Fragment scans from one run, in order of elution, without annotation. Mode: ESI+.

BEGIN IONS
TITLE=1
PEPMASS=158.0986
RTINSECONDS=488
41.0424 29
41.9613 33
56.0460 33
56.9683 33
65.0666 29
66.0395 29
66.9712 29
68.0845 29
69.0527 33
69.9067 29
70.0654 100
72.0807 67
84.0829 67
95.1233 33
107.0639 29
108.1046 29
109.1358 29
110.0789 33
110.8958 33
112.0963 33
137.1198 33
158.1014 33
END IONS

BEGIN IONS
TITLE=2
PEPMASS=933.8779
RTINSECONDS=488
70.0701 31
72.0843 100
86.0962 61
87.0599 31
102.0575 46
104.0534 31
120.0888 61
136.0833 31
187.0772 31
207.1146 31
230.0900 31
244.1024 61
246.1157 31
265.1328 31
300.1258 46
313.1211 31
319.2133 46
450.2544 46
470.2457 46
581.2877 46
582.2945 46
709.3865 46
END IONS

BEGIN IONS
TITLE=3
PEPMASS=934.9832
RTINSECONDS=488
72.0819 99
86.0988 100
102.0532 43
104.0534 57
114.0585 57
120.0842 57
121.0873 28
136.0883 28
186.1020 28
218.1616 43
219.1612 28
228.1499 28
229.0913 28
242.1609 28
244.1112 57
319.2284 43
357.1642 57
358.1555 43
473.1851 43
571.3015 43
709.3640 57
710.3825 43
END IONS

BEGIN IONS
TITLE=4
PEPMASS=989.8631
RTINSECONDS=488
72.0807 87
86.0975 100
102.0589 34
104.0548 45
114.0600 45
120.0842 57
218.1595 34
229.0934 34
244.1024 80
245.1047 34
246.1201 34
300.1355 34
319.2083 74
357.1668 57
450.2723 34
470.2427 97
478.2643 34
571.2948 34
587.2835 34
603.2755 34
709.3790 57
957.1848 57
END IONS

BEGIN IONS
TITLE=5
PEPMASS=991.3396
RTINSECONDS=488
72.0843 75
84.0494 75
86.0988 75
114.0570 100
218.1616 50
244.0981 100
246.1201 50
300.1282 50
319.2209 50
351.9484 50
357.1536 75
358.1502 75
413.2211 50
425.2228 50
468.0023 50
470.2396 100
514.2747 50
543.2892 50
571.3049 75
581.2979 50
709.3677 75
710.3825 75
END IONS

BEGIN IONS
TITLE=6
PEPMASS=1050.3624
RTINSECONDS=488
72.0807 51
86.1014 51
120.0857 26
173.0900 26
184.0734 26
218.1533 38
244.1024 51
278.1305 26
319.2108 100
343.1767 38
357.1536 38
450.2544 38
470.2457 51
571.3015 38
581.3080 38
924.9979 38
972.1215 38
991.2227 38
1022.7111 38
1023.0303 38
1037.9404 38
1038.3434 38
END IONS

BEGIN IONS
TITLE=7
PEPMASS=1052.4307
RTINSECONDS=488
86.0988 30
129.1059 20
218.1533 20
261.1069 20
302.1109 20
319.2108 100
357.1562 30
431.2020 20
450.2514 20
470.2518 30
553.2798 20
581.2911 20
607.3000 30
635.3015 20
709.3715 30
720.3585 20
957.5153 40
1038.1442 30
1049.2996 30
1049.4999 30
1050.4198 50
1050.6202 30
END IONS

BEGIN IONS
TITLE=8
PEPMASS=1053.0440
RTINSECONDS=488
72.0807 60
86.0988 80
184.0792 40
201.0994 40
244.0959 80
246.1135 40
319.2033 100
320.2336 40
357.1615 60
581.3013 40
683.3348 40
701.3058 40
709.3752 40
710.3900 40
807.4275 40
808.4661 40
876.6092 40
941.1303 40
972.1171 60
1032.8665 60
1048.9491 60
1050.3059 80
END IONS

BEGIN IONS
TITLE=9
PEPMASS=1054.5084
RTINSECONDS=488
120.0842 75
244.1068 75
357.1642 50
413.2068 50
450.2693 50
514.2810 100
644.2878 50
746.8619 50
783.3222 50
962.0172 50
970.3871 50
989.5375 50
994.7167 75
1012.3152 50
1024.1724 50
1036.7906 50
1038.3344 50
1041.8107 50
1049.6365 50
1049.7731 50
1050.4835 50
1050.9801 75
END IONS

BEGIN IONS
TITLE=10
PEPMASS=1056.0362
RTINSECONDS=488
70.0572 33
84.0469 67
86.1014 67
184.0811 67
301.1346 67
355.8162 33
357.1562 67
358.1476 33
375.1564 33
413.2211 67
414.2245 67
428.0502 67
443.2175 67
470.2305 67
688.3365 67
984.5395 67
1052.3564 67
1052.5023 67
1053.2366 67
1053.6836 67
1053.8569 67
1054.3589 100
END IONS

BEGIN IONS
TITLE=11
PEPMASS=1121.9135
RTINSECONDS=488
86.0975 12
142.0660 8
147.1153 12
218.1575 8
319.2083 16
358.4322 8
829.3746 8
910.4631 8
925.0150 8
972.7350 8
973.1252 8
975.3228 8
994.5350 8
1013.3439 8
1026.7015 8
1038.3253 8
1038.5518 8
1056.2261 12
1061.1692 16
1118.2596 12
1119.3737 12
1121.9236 100
END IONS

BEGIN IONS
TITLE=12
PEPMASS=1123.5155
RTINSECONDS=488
86.1001 7
244.1112 5
320.3643 5
470.2457 5
471.2458 5
581.2877 7
709.3715 7
740.3240 5
957.4979 5
969.5029 5
972.7219 5
981.4859 5
1020.0477 5
1119.8392 7
1120.3142 7
1120.4413 7
1120.6436 9
1120.9729 7
1121.1140 7
1121.7823 15
1121.9847 9
1123.5105 100
END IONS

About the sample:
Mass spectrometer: ABI Sciex 6600 TripleTOF
Sample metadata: run type: pooled QC; chromatography: Reversed phase; ACQUITY UPLC BEH Amide (100 x 2.1mm,1.7um); sample source: MCF-7 cell; material: Breast cancer cells
Project: Untargeted metabolomic profile in control and YEATS4 knockdown MCF-7 cells
